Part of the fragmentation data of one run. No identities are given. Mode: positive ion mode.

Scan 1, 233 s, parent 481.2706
85.0339 / 265, 110.0765 / 126, 120.0848 / 173, 126.0266 / 450, 136.0815 / 65, 144.1064 / 131, 149.1372 / 125, 156.0816 / 130, 167.1471 / 160, 173.1317 / 127
180.1059 / 154, 213.1546 / 79, 231.1637 / 241, 232.1656 / 68, 269.1783 / 152, 297.1707 / 70, 302.1446 / 178, 315.1855 / 92, 320.1576 / 85, 355.2589 / 168
356.2466 / 999, 357.2492 / 201

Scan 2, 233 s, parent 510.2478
86.1023 / 138, 120.0826 / 271, 136.0792 / 154, 148.0069 / 100, 157.9923 / 264, 174.0247 / 100, 180.1062 / 165, 184.0771 / 154, 188.0387 / 142, 201.1293 / 179
215.1299 / 347, 233.1656 / 103, 249.1278 / 127, 260.0594 / 496, 273.1681 / 443, 286.0750 / 139, 318.1036 / 156, 331.2120 / 364, 357.2278 / 999, 358.2372 / 136
376.1417 / 382, 434.1857 / 266

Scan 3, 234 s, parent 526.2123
74.0661 / 130, 86.1012 / 308, 110.0729 / 241, 120.0854 / 329, 129.1067 / 122, 136.0788 / 181, 150.0627 / 136, 155.0887 / 131, 170.0849 / 111, 180.0804 / 119
206.1200 / 169, 213.0912 / 192, 215.1436 / 118, 218.1058 / 999, 220.1194 / 115, 227.1806 / 123, 245.1154 / 150, 303.1620 / 113, 313.1798 / 145, 331.1848 / 175
350.1742 / 130, 523.2542 / 130

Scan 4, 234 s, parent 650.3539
86.1025 / 90, 100.0796 / 158, 116.0743 / 211, 120.0853 / 274, 159.0926 / 84, 213.1625 / 140, 229.1238 / 154, 229.1594 / 103, 241.1584 / 186, 245.1659 / 84
247.1322 / 999, 248.1328 / 112, 250.1330 / 138, 263.1418 / 496, 274.1397 / 141, 342.2037 / 190, 360.2171 / 679, 361.2191 / 131, 370.1987 / 142, 388.2138 / 425
389.2158 / 111, 535.2781 / 189

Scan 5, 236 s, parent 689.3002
86.1033 / 296, 213.1272 / 298, 213.1648 / 407, 215.1432 / 286, 229.1566 / 224, 279.1358 / 581, 312.2241 / 316, 343.1684 / 784, 344.1751 / 999, 345.1793 / 270
357.1741 / 254, 466.2330 / 300, 469.2552 / 553, 470.2605 / 267, 564.2020 / 231, 565.3018 / 312, 589.3045 / 464, 590.3046 / 238, 591.3216 / 581, 592.3145 / 258
687.2561 / 233, 687.3495 / 218

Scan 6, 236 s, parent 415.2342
72.0861 / 181, 86.1014 / 154, 107.0537 / 327, 120.0851 / 52, 127.0925 / 61, 137.0640 / 803, 138.0675 / 65, 143.1217 / 98, 149.0634 / 112, 159.0961 / 162
171.1167 / 59, 179.0741 / 137, 220.1370 / 999, 221.1404 / 179, 237.1631 / 565, 238.1662 / 89, 250.1470 / 796, 251.1504 / 119, 258.1620 / 45, 267.1749 / 501
268.1773 / 91, 301.1582 / 48

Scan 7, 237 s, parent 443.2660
84.0865 / 16, 86.1014 / 24, 107.0539 / 176, 110.0767 / 16, 112.1194 / 17, 116.1125 / 18, 120.0872 / 22, 130.1276 / 233, 131.1300 / 32, 136.0810 / 19
149.0654 / 41, 171.1518 / 19, 173.1319 / 32, 185.1691 / 19, 206.1216 / 999, 207.1245 / 114, 277.1946 / 88, 278.1793 / 245, 279.1812 / 34, 295.2050 / 390
296.2090 / 87, 297.1809 / 19

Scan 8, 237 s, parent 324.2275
81.0761 / 161, 86.1015 / 325, 91.0590 / 185, 93.0755 / 110, 105.0748 / 485, 106.0764 / 84, 107.0907 / 129, 109.0698 / 99, 119.0900 / 299, 129.0752 / 127
131.0909 / 534, 132.1053 / 173, 133.1056 / 999, 134.1107 / 111, 147.1210 / 463, 149.1000 / 282, 150.1051 / 92, 151.0795 / 153, 151.1156 / 117, 157.1060 / 140
175.1161 / 184, 193.1273 / 219

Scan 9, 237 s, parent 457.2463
70.0710 / 41, 86.1011 / 88, 107.0533 / 194, 110.0761 / 50, 125.1108 / 58, 126.0955 / 329, 143.1223 / 127, 144.1059 / 276, 145.1083 / 39, 149.0632 / 39
183.1517 / 42, 199.1848 / 97, 206.1212 / 999, 207.1248 / 129, 227.1793 / 41, 229.1577 / 440, 230.1616 / 72, 291.1758 / 137, 292.1596 / 227, 293.1626 / 39
309.1843 / 454, 310.1853 / 75

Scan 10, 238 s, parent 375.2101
81.0763 / 20, 84.0860 / 19, 86.1023 / 22, 107.0908 / 32, 110.0751 / 28, 116.0763 / 19, 120.0839 / 30, 121.1055 / 29, 131.0898 / 26, 135.1208 / 43
144.0860 / 19, 145.1057 / 30, 159.1215 / 20, 195.1414 / 22, 210.1292 / 26, 250.1400 / 22, 273.1668 / 24, 303.1204 / 18, 303.1812 / 999, 304.1833 / 117
322.2747 / 22, 344.1716 / 17

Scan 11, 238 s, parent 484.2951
86.1023 / 44, 107.0539 / 55, 110.0761 / 99, 114.0951 / 41, 156.0814 / 132, 171.1531 / 58, 180.1063 / 39, 205.1350 / 31, 206.1212 / 999, 207.1239 / 147
215.1411 / 29, 243.1371 / 36, 277.1939 / 179, 278.1989 / 38, 318.2202 / 494, 319.2092 / 170, 320.2042 / 30, 336.2310 / 516, 337.2365 / 71, 438.2973 / 72
439.2987 / 36, 482.2870 / 91

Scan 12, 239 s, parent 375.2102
81.0752 / 38, 86.1009 / 33, 107.0901 / 42, 120.0878 / 48, 124.0806 / 44, 133.1036 / 40, 135.0841 / 33, 135.1220 / 103, 137.0647 / 64, 156.1077 / 41
170.0672 / 63, 173.1316 / 35, 180.1086 / 36, 228.1141 / 36, 243.1766 / 37, 273.9323 / 42, 282.0426 / 33, 303.1815 / 999, 304.1868 / 138, 308.9496 / 37
317.1928 / 40, 339.3040 / 89

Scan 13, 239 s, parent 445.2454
72.0865 / 50, 114.0958 / 11, 137.0640 / 612, 138.0677 / 60, 151.0798 / 13, 179.0744 / 125, 180.0767 / 14, 249.1643 / 17, 250.1474 / 999, 251.1508 / 166
252.1539 / 15, 267.1740 / 750, 268.1769 / 120, 269.1796 / 10

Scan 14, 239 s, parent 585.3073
86.1013 / 102, 116.0747 / 80, 120.0873 / 173, 126.0602 / 78, 138.0591 / 66, 166.0542 / 999, 167.0580 / 131, 170.1230 / 50, 181.1006 / 62, 199.1824 / 49
215.1445 / 48, 229.1585 / 68, 235.0040 / 47, 251.1417 / 47, 263.1414 / 49, 281.0090 / 418, 282.0111 / 90, 295.1691 / 231, 302.9893 / 787, 303.9932 / 145
304.9873 / 97, 541.2715 / 85

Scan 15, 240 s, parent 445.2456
72.0865 / 59, 89.1127 / 10, 114.0960 / 11, 137.0642 / 637, 138.0673 / 55, 151.0798 / 15, 179.0745 / 120, 180.0785 / 14, 249.1636 / 20, 250.1474 / 999
251.1509 / 145, 252.1535 / 17, 267.1739 / 714, 268.1768 / 115, 269.1796 / 14

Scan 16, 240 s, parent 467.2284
84.0485 / 25, 110.0757 / 497, 111.0799 / 47, 120.0845 / 65, 122.0737 / 30, 125.1030 / 33, 156.0808 / 999, 157.0835 / 119, 180.0979 / 30, 187.1519 / 27
229.1550 / 35, 244.0974 / 53, 245.1046 / 25, 281.0051 / 31, 304.2073 / 32, 345.1470 / 53, 350.2106 / 38, 403.1784 / 33, 404.2936 / 51, 432.2879 / 47
450.3029 / 48, 452.1973 / 123

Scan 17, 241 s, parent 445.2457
72.0865 / 62, 89.1125 / 12, 114.0960 / 10, 137.0643 / 782, 138.0676 / 65, 151.0796 / 15, 179.0744 / 150, 180.0784 / 13, 206.1214 / 21, 249.1623 / 22
250.1475 / 999, 251.1510 / 165, 252.1552 / 12, 267.1740 / 623, 268.1757 / 100, 269.1822 / 11

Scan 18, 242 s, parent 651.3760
116.0752 / 157, 229.1587 / 337, 261.1635 / 221, 264.1265 / 643, 282.1371 / 426, 311.1791 / 468, 339.1733 / 441, 341.1888 / 700, 342.1925 / 158, 359.1997 / 999
360.2023 / 243, 369.1839 / 547, 377.2099 / 435, 387.1947 / 823, 388.1974 / 202, 405.2053 / 333, 452.2562 / 352, 482.2676 / 439, 500.2775 / 375, 518.2880 / 162
567.3196 / 204, 597.3304 / 284

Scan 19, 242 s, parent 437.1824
84.0843 / 51, 86.1026 / 99, 109.0679 / 44, 110.0770 / 72, 120.0857 / 147, 167.0748 / 73, 172.0642 / 42, 175.0851 / 45, 181.0534 / 126, 206.1223 / 151
211.1449 / 51, 256.1367 / 43, 263.0837 / 105, 349.0739 / 64, 366.0949 / 49, 367.1049 / 65, 378.1003 / 999, 379.0990 / 161, 420.1471 / 388, 421.1481 / 159
435.1941 / 86, 435.2391 / 46

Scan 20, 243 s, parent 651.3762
116.0748 / 172, 212.1320 / 180, 229.1589 / 325, 261.1627 / 182, 264.1263 / 671, 282.1369 / 445, 311.1783 / 556, 339.1725 / 377, 341.1886 / 731, 342.1917 / 150
359.1991 / 999, 360.2024 / 206, 369.1837 / 489, 377.2096 / 421, 387.1941 / 692, 388.1970 / 164, 395.2198 / 155, 405.2046 / 289, 452.2578 / 265, 482.2675 / 310
500.2776 / 286, 597.3306 / 205

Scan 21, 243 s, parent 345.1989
93.0742 / 18, 105.0752 / 12, 119.0907 / 14, 130.0692 / 18, 131.0739 / 22, 133.1054 / 25, 143.0890 / 18, 145.1053 / 19, 157.1055 / 13, 159.1201 / 17
171.1228 / 14, 185.1376 / 12, 203.0301 / 22, 215.1293 / 23, 228.0500 / 21, 253.1969 / 13, 273.1708 / 999, 274.1737 / 155, 275.1762 / 27, 299.1058 / 13
309.0905 / 14, 329.2147 / 12

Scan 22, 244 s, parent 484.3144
86.1025 / 107, 95.0653 / 84, 110.0761 / 899, 120.0840 / 78, 139.1155 / 90, 156.0807 / 999, 175.1211 / 132, 180.1068 / 75, 206.1222 / 97, 293.2145 / 81
318.2191 / 87, 420.2903 / 285, 421.2946 / 75, 438.2977 / 991, 439.2981 / 344, 440.3144 / 159, 464.3185 / 675, 465.3140 / 126, 466.2936 / 518, 467.3006 / 146
482.2939 / 168, 482.3260 / 171

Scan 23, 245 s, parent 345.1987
215.1297 / 17, 273.1703 / 999, 274.1738 / 124, 275.1754 / 19

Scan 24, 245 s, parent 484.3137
86.1007 / 95, 110.0756 / 615, 112.0924 / 110, 120.0861 / 146, 125.1010 / 73, 136.0825 / 75, 156.0812 / 999, 157.0833 / 104, 175.1239 / 79, 233.1657 / 100
293.2150 / 133, 420.2891 / 388, 422.3000 / 81, 438.2978 / 747, 439.2992 / 169, 440.3007 / 128, 464.3206 / 605, 465.3172 / 138, 466.2939 / 624, 467.2963 / 223
482.2975 / 146, 482.3262 / 242

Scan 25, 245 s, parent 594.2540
126.0260 / 136, 199.1514 / 31, 208.0674 / 242, 209.1357 / 31, 227.1465 / 105, 229.1615 / 42, 235.1519 / 31, 253.1619 / 90, 317.2282 / 112, 335.2398 / 716
336.2437 / 170, 352.1591 / 60, 353.2502 / 194, 354.2537 / 56, 378.1758 / 56, 460.2544 / 592, 461.2581 / 181, 462.2563 / 50, 478.2642 / 999, 479.2682 / 314
480.2690 / 91, 496.2747 / 49

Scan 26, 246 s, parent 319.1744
106.0699 / 61, 107.0785 / 18, 108.0854 / 16, 120.0853 / 18, 124.0806 / 50, 132.0860 / 58, 134.0643 / 202, 135.0715 / 95, 136.0789 / 45, 138.0955 / 26
148.0801 / 999, 149.0851 / 154, 150.0930 / 25, 166.0904 / 724, 167.0930 / 51, 176.0746 / 181, 177.0808 / 31, 194.0851 / 704, 195.0894 / 96, 231.1532 / 35
259.1483 / 55, 273.1633 / 40

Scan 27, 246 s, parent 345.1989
215.1283 / 21, 273.1707 / 999, 274.1739 / 118, 275.1773 / 14

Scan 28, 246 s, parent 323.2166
59.0534 / 63, 86.1009 / 82, 103.0793 / 346, 107.0914 / 59, 110.0757 / 50, 120.0884 / 53, 131.0752 / 999, 132.0755 / 49, 136.0831 / 52, 145.1061 / 132
147.1192 / 63, 148.0809 / 146, 149.0889 / 81, 161.1036 / 49, 164.0754 / 56, 166.0921 / 65, 167.0944 / 50, 168.0961 / 57, 190.0865 / 74, 196.0946 / 67
230.1232 / 49, 258.1174 / 128

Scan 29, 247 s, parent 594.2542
126.0264 / 179, 199.1525 / 39, 208.0681 / 244, 227.1473 / 129, 229.1608 / 42, 235.1520 / 39, 253.1619 / 97, 317.2300 / 111, 335.2396 / 749, 336.2428 / 197
352.1600 / 66, 353.2505 / 205, 354.2538 / 45, 378.1774 / 48, 408.2240 / 36, 460.2538 / 640, 461.2573 / 185, 462.2557 / 64, 478.2647 / 999, 479.2686 / 285
480.2658 / 84, 496.2739 / 44

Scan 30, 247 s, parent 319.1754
106.0691 / 48, 107.0772 / 41, 108.0867 / 32, 124.0801 / 57, 132.0854 / 27, 134.0653 / 197, 135.0703 / 95, 136.0782 / 65, 145.1067 / 44, 148.0799 / 999
149.0850 / 138, 150.0907 / 27, 159.1218 / 39, 166.0906 / 641, 167.0930 / 60, 176.0744 / 192, 194.0850 / 611, 195.0878 / 82, 231.1516 / 31, 253.1975 / 27
259.1450 / 45, 273.1640 / 48

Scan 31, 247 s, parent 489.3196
70.0708 / 16, 86.1017 / 297, 87.1053 / 21, 116.0756 / 246, 117.0794 / 24, 120.0851 / 455, 121.0876 / 45, 175.1213 / 19, 199.1858 / 34, 227.1781 / 16
229.1580 / 225, 230.1630 / 31, 233.1682 / 999, 234.1712 / 148, 235.1742 / 14, 261.1634 / 513, 262.1659 / 92, 263.1435 / 28, 368.1412 / 12, 374.2455 / 25
486.3127 / 11, 487.3511 / 24

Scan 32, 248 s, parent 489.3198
70.0715 / 21, 86.1018 / 282, 87.1048 / 17, 103.0596 / 13, 110.0769 / 11, 116.0753 / 225, 117.0777 / 14, 120.0853 / 553, 121.0882 / 44, 175.1217 / 14
199.1839 / 40, 227.1767 / 22, 229.1580 / 227, 230.1602 / 29, 233.1684 / 999, 234.1713 / 155, 235.1750 / 15, 261.1634 / 397, 262.1646 / 90, 263.1422 / 25
374.2457 / 24, 487.3528 / 23

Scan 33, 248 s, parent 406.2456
84.0858 / 52, 86.1010 / 213, 100.0808 / 279, 112.1169 / 430, 113.1194 / 48, 120.0848 / 111, 124.1165 / 87, 126.1331 / 134, 127.0916 / 87, 152.1118 / 56
166.0900 / 73, 169.1376 / 621, 197.1339 / 51, 213.1644 / 999, 214.1669 / 142, 241.1577 / 58, 249.1024 / 41, 279.1733 / 51, 305.1891 / 46, 313.1104 / 143
355.1213 / 160, 361.1566 / 44

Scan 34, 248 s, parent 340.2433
59.0560 / 53, 86.1022 / 59, 103.0788 / 257, 107.0527 / 66, 110.0770 / 42, 112.0841 / 42, 117.0971 / 50, 119.0933 / 41, 121.1063 / 54, 124.0796 / 67
130.0693 / 125, 131.0752 / 999, 137.0671 / 51, 154.0915 / 43, 155.1141 / 43, 159.0934 / 52, 163.1193 / 56, 166.0875 / 59, 167.0793 / 42, 182.0844 / 122
271.1535 / 126, 273.1686 / 103

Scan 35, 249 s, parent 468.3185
86.1017 / 30, 110.0764 / 421, 111.0798 / 28, 120.0866 / 52, 121.1021 / 27, 125.0997 / 30, 146.0863 / 25, 149.1000 / 24, 156.0810 / 999, 157.0847 / 46
188.0732 / 42, 271.1483 / 23, 278.1925 / 23, 285.1630 / 147, 343.1672 / 159, 344.1752 / 855, 345.1781 / 179, 346.1783 / 54, 420.2856 / 29, 422.3044 / 32
447.0987 / 31, 466.2929 / 66

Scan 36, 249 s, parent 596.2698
126.0263 / 171, 159.1210 / 42, 199.1522 / 61, 208.0676 / 144, 209.1365 / 64, 213.1670 / 52, 227.1470 / 138, 227.1831 / 48, 229.1613 / 27, 241.1988 / 33
319.2449 / 139, 320.2476 / 36, 335.2399 / 72, 337.2556 / 476, 338.2593 / 128, 352.1604 / 39, 460.2542 / 59, 462.2695 / 999, 463.2723 / 301, 464.2706 / 80
478.2631 / 86, 480.2794 / 94

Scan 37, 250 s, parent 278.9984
58.9993 / 18, 86.9954 / 31, 95.0906 / 23, 105.0057 / 20, 149.0298 / 20, 164.0217 / 21, 176.0092 / 48, 177.0153 / 287, 181.9770 / 469, 182.9765 / 43
183.9737 / 28, 189.0154 / 999, 190.0199 / 84, 191.0112 / 33, 193.9772 / 197, 194.9836 / 24, 205.9735 / 26, 232.9869 / 451, 233.9895 / 58, 235.0016 / 775
236.0072 / 109, 260.9828 / 149

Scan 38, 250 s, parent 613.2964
126.0265 / 43, 208.0679 / 41, 213.1657 / 28, 227.1450 / 40, 319.2458 / 63, 337.2558 / 280, 338.2585 / 67, 352.1598 / 27, 462.2698 / 999, 463.2730 / 283
464.2698 / 94, 467.2408 / 84, 468.2463 / 51, 478.2648 / 24, 480.2793 / 252, 481.2825 / 63, 484.2552 / 34, 498.2889 / 100, 499.2909 / 39, 516.3011 / 27
536.2390 / 91, 592.3300 / 33

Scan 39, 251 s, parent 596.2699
126.0265 / 164, 159.1214 / 43, 199.1521 / 59, 208.0674 / 126, 209.1366 / 61, 211.1515 / 31, 213.1675 / 63, 227.1467 / 117, 227.1836 / 50, 229.1614 / 24
241.1981 / 41, 295.2455 / 25, 319.2452 / 146, 320.2480 / 39, 337.2557 / 478, 338.2589 / 125, 352.1612 / 34, 462.2696 / 999, 463.2726 / 302, 464.2708 / 84
480.2796 / 87, 481.2847 / 26

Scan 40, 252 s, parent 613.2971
126.0264 / 44, 148.0081 / 21, 208.0684 / 49, 227.1468 / 49, 319.2438 / 69, 337.2551 / 254, 338.2586 / 61, 360.1708 / 23, 462.2699 / 999, 463.2726 / 295
464.2711 / 66, 467.2395 / 59, 468.2474 / 23, 480.2809 / 245, 481.2838 / 51, 484.2478 / 24, 498.2900 / 122, 499.2923 / 24, 502.2628 / 21, 516.3008 / 25
520.2722 / 23, 536.2379 / 71

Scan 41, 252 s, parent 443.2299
95.0901 / 25, 116.0748 / 18, 117.0369 / 34, 119.0911 / 15, 126.0247 / 53, 133.1055 / 19, 137.0636 / 54, 145.0329 / 340, 146.0380 / 56, 149.0653 / 42
159.0939 / 23, 163.0898 / 21, 177.0590 / 999, 178.0614 / 110, 181.1012 / 57, 206.1199 / 15, 248.1765 / 47, 250.1471 / 136, 251.1490 / 33, 252.1516 / 16
267.1738 / 198, 268.1744 / 25

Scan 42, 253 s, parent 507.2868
85.0344 / 147, 86.1013 / 67, 93.0750 / 64, 119.0894 / 87, 120.0860 / 106, 123.0851 / 85, 126.0267 / 425, 137.1007 / 107, 144.1062 / 179, 161.1366 / 44
162.1173 / 49, 175.1519 / 158, 185.1360 / 127, 193.1643 / 76, 203.1474 / 268, 221.1586 / 402, 222.1618 / 78, 346.1712 / 98, 381.2777 / 153, 382.2619 / 999
383.2644 / 306, 435.2601 / 111

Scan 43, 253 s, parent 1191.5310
337.2544 / 87, 462.2690 / 999, 463.2732 / 285, 464.2704 / 79, 480.2796 / 768, 481.2824 / 226, 482.2812 / 68, 498.2902 / 759, 499.2944 / 211, 500.2936 / 69
516.2996 / 157, 517.3035 / 51, 995.5726 / 30, 1013.5801 / 145, 1014.5817 / 85, 1015.5837 / 45, 1031.5931 / 121, 1032.5964 / 86, 1033.5940 / 31, 1093.5374 / 45
1111.5465 / 106, 1112.5482 / 62

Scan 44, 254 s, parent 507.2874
85.0334 / 112, 93.0743 / 54, 119.0895 / 90, 120.0859 / 71, 121.1052 / 53, 123.0833 / 43, 126.0264 / 407, 137.0993 / 102, 144.1071 / 176, 161.1387 / 54
175.1504 / 111, 185.1358 / 167, 193.1638 / 42, 203.1480 / 215, 221.1583 / 354, 222.1617 / 103, 323.1870 / 62, 346.1714 / 71, 381.2769 / 135, 382.2620 / 999
383.2645 / 250, 435.2604 / 143

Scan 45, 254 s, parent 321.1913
81.0763 / 105, 83.0913 / 241, 107.0901 / 61, 108.0852 / 696, 122.1023 / 71, 126.0954 / 400, 134.0654 / 69, 136.0801 / 921, 148.0782 / 252, 150.0956 / 999
151.0799 / 214, 166.0914 / 232, 168.1072 / 723, 169.1117 / 75, 176.0766 / 73, 178.0904 / 466, 179.0932 / 82, 194.0850 / 228, 196.1008 / 333, 233.1698 / 118
261.1657 / 66, 275.1790 / 62

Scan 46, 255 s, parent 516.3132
126.0262 / 999, 147.1208 / 135, 159.1208 / 250, 161.1373 / 282, 173.1353 / 86, 175.1533 / 107, 185.1354 / 96, 199.1524 / 148, 208.0680 / 248, 213.1671 / 133
300.1287 / 93, 309.2594 / 88, 319.2451 / 270, 320.2480 / 82, 337.2553 / 959, 338.2580 / 217, 355.2662 / 319, 462.2708 / 822, 463.2718 / 267, 464.2692 / 91
480.2795 / 311, 481.2823 / 100

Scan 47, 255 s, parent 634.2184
86.1020 / 14, 250.1482 / 12, 263.1434 / 19, 343.1528 / 11, 345.1475 / 19, 462.2789 / 12, 484.2536 / 14, 500.2171 / 12, 502.2614 / 11, 518.2335 / 20
520.2699 / 27, 534.2221 / 17, 536.1243 / 14, 536.2361 / 999, 537.1619 / 11, 537.2404 / 329, 538.2393 / 95, 539.2479 / 22, 540.2312 / 15, 554.2476 / 126
555.2480 / 35

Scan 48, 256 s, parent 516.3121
126.0265 / 999, 133.1056 / 74, 135.1212 / 74, 147.1213 / 140, 159.1202 / 197, 161.1364 / 240, 173.1360 / 90, 175.1166 / 90, 175.1515 / 91, 199.1519 / 128
208.0676 / 231, 209.1363 / 87, 213.1682 / 105, 309.2610 / 89, 319.2435 / 186, 337.2556 / 674, 338.2586 / 176, 355.2667 / 239, 462.2684 / 589, 463.2733 / 202
480.2824 / 225, 481.2802 / 75

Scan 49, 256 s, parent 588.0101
86.1014 / 500, 110.0757 / 158, 120.0854 / 591, 121.0871 / 87, 157.1005 / 79, 167.0968 / 83, 175.1246 / 162, 177.1059 / 171, 185.1693 / 104, 195.0934 / 125
199.1116 / 334, 199.1845 / 999, 200.1879 / 154, 227.1057 / 396, 227.1784 / 402, 263.1430 / 75, 271.1818 / 95, 284.2028 / 111, 288.2059 / 78, 393.7371 / 74
503.7838 / 70, 548.3583 / 116

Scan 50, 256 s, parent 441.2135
117.0374 / 50, 120.0839 / 22, 126.0263 / 36, 130.0717 / 21, 135.1186 / 30, 145.0324 / 287, 149.0654 / 29, 177.0583 / 999, 178.0619 / 126, 183.1201 / 28
185.1392 / 28, 206.1223 / 35, 237.1656 / 23, 243.1428 / 20, 248.1319 / 28, 249.1722 / 25, 250.1412 / 33, 265.1579 / 63, 266.1625 / 36, 267.1766 / 21
280.1521 / 20, 421.2703 / 22

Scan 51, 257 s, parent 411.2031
72.0859 / 13, 117.0391 / 52, 119.0540 / 33, 131.0743 / 21, 145.0327 / 323, 146.0358 / 43, 147.0478 / 467, 148.0527 / 40, 149.0631 / 43, 151.0756 / 10
157.1090 / 18, 159.1227 / 12, 177.0587 / 999, 178.0622 / 114, 218.1202 / 25, 219.1257 / 14, 235.1479 / 56, 236.1517 / 14, 248.1329 / 14, 265.1569 / 48
266.1626 / 15

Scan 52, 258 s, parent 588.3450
86.1016 / 610, 110.0755 / 200, 116.0748 / 160, 120.0855 / 829, 136.0807 / 160, 157.1025 / 226, 175.1226 / 288, 177.1055 / 236, 199.1116 / 326, 199.1839 / 999
200.1864 / 211, 227.1056 / 336, 227.1785 / 379, 229.0862 / 154, 263.1413 / 181, 297.1455 / 662, 325.1409 / 153, 343.1675 / 390, 344.1759 / 661, 466.2377 / 162
467.2458 / 317, 468.2478 / 260

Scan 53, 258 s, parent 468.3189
95.0661 / 30, 107.0891 / 22, 109.1060 / 44, 110.0760 / 508, 111.0803 / 30, 119.0901 / 18, 120.0863 / 30, 155.1093 / 21, 156.0816 / 999, 157.0837 / 81
157.1397 / 19, 173.1226 / 28, 180.1059 / 72, 277.2212 / 36, 297.1604 / 20, 344.1816 / 22, 345.1902 / 19, 347.1683 / 23, 422.3018 / 170, 423.3021 / 46
424.3148 / 33, 466.2930 / 35

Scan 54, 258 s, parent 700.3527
180.1050 / 71, 271.1494 / 37, 301.1582 / 92, 303.1722 / 50, 322.1791 / 22, 325.1529 / 31, 408.1585 / 57, 410.1768 / 40, 450.1713 / 999, 451.1768 / 635
451.2424 / 24, 452.1780 / 220, 453.1746 / 53, 557.2410 / 24, 573.2388 / 218, 574.2466 / 180, 575.2548 / 292, 576.2607 / 307, 577.2637 / 103, 578.2665 / 31
697.3074 / 25, 698.3218 / 709

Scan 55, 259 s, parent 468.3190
86.1024 / 29, 95.0666 / 27, 107.0887 / 21, 109.1054 / 43, 110.0757 / 594, 111.0775 / 29, 112.0895 / 33, 121.1053 / 20, 125.1002 / 23, 135.1204 / 21
139.1171 / 21, 156.0810 / 999, 157.0835 / 111, 159.0992 / 26, 168.0693 / 20, 180.1062 / 97, 277.2227 / 31, 343.1685 / 29, 422.3032 / 152, 423.3041 / 58
424.3123 / 24, 466.2922 / 28

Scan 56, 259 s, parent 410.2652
85.0341 / 761, 107.0902 / 75, 109.1059 / 57, 123.0480 / 884, 131.0736 / 109, 133.1063 / 90, 144.1067 / 135, 145.0307 / 222, 147.0479 / 368, 149.0655 / 366
157.1034 / 92, 163.0794 / 336, 175.0799 / 61, 177.0582 / 723, 189.1171 / 81, 221.1566 / 289, 237.0783 / 64, 249.1523 / 999, 250.1565 / 142, 267.1620 / 111
277.2189 / 92, 351.1829 / 240

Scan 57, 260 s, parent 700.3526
180.1039 / 57, 271.1453 / 27, 287.1153 / 26, 301.1573 / 132, 302.1620 / 25, 303.1718 / 46, 337.2494 / 24, 408.1617 / 79, 410.1782 / 31, 450.1724 / 999
451.1782 / 454, 452.1786 / 146, 453.1725 / 31, 462.2710 / 23, 557.2367 / 25, 573.2386 / 203, 574.2445 / 186, 575.2526 / 235, 576.2615 / 163, 577.2679 / 124
578.2723 / 31, 698.3235 / 718

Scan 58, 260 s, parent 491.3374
85.0324 / 159, 86.1004 / 454, 116.0736 / 109, 120.0860 / 391, 121.1076 / 90, 123.1222 / 86, 133.1045 / 107, 135.1196 / 97, 145.1084 / 86, 159.1197 / 137
166.0904 / 111, 184.0772 / 999, 185.1389 / 128, 185.1695 / 479, 213.1627 / 333, 233.1689 / 153, 245.0488 / 102, 279.1766 / 168, 293.2163 / 177, 332.1609 / 114
345.1457 / 200, 346.1514 / 137

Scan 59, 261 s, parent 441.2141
117.0377 / 31, 145.0326 / 310, 146.0358 / 34, 149.0638 / 37, 177.0586 / 999, 178.0621 / 111, 248.1316 / 27, 265.1585 / 84, 266.1620 / 15

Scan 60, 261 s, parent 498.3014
86.1026 / 43, 104.1118 / 47, 125.0040 / 65, 126.0262 / 112, 147.1204 / 34, 159.1220 / 38, 184.0775 / 999, 185.0806 / 60, 199.1515 / 40, 208.0679 / 61
209.1351 / 46, 213.1656 / 36, 227.1468 / 54, 229.1609 / 28, 241.1985 / 27, 243.1803 / 29, 319.2447 / 56, 337.2554 / 131, 338.2547 / 27, 371.1266 / 50
462.2674 / 142, 463.2741 / 60

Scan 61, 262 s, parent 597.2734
126.0266 / 84, 208.0679 / 60, 209.1355 / 37, 227.1466 / 85, 319.2437 / 82, 337.2557 / 259, 338.2591 / 77, 343.1677 / 344, 344.1741 / 999, 345.1785 / 813
346.1811 / 168, 462.2696 / 503, 463.2719 / 147, 464.2715 / 47, 468.2520 / 97, 469.2551 / 386, 470.2609 / 256, 471.2652 / 61, 480.2790 / 63, 593.3346 / 41
594.3381 / 683, 595.3407 / 208

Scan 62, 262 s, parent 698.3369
177.0626 / 53, 180.1045 / 96, 229.1565 / 51, 251.2103 / 46, 277.2201 / 48, 301.1571 / 62, 303.1682 / 68, 326.1643 / 49, 450.1721 / 999, 451.1746 / 369
452.1684 / 77, 462.2701 / 65, 480.2855 / 52, 520.1802 / 49, 536.2345 / 84, 573.2375 / 182, 574.2484 / 198, 575.2462 / 114, 576.2527 / 86, 577.2663 / 70
656.1907 / 52, 696.3940 / 45

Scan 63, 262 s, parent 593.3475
271.1474 / 10, 285.1628 / 10, 343.1682 / 999, 344.1749 / 878, 345.1783 / 173, 346.1815 / 20, 466.2356 / 56, 467.2423 / 53, 468.2511 / 203, 469.2574 / 164
470.2621 / 45, 591.3191 / 125

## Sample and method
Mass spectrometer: impact
Run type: pooled QC
Method: LC-MS C18 positive ESI, maXis Impact
Keywords: Chagas, fecal, Trypanosoma cruzi
MassIVE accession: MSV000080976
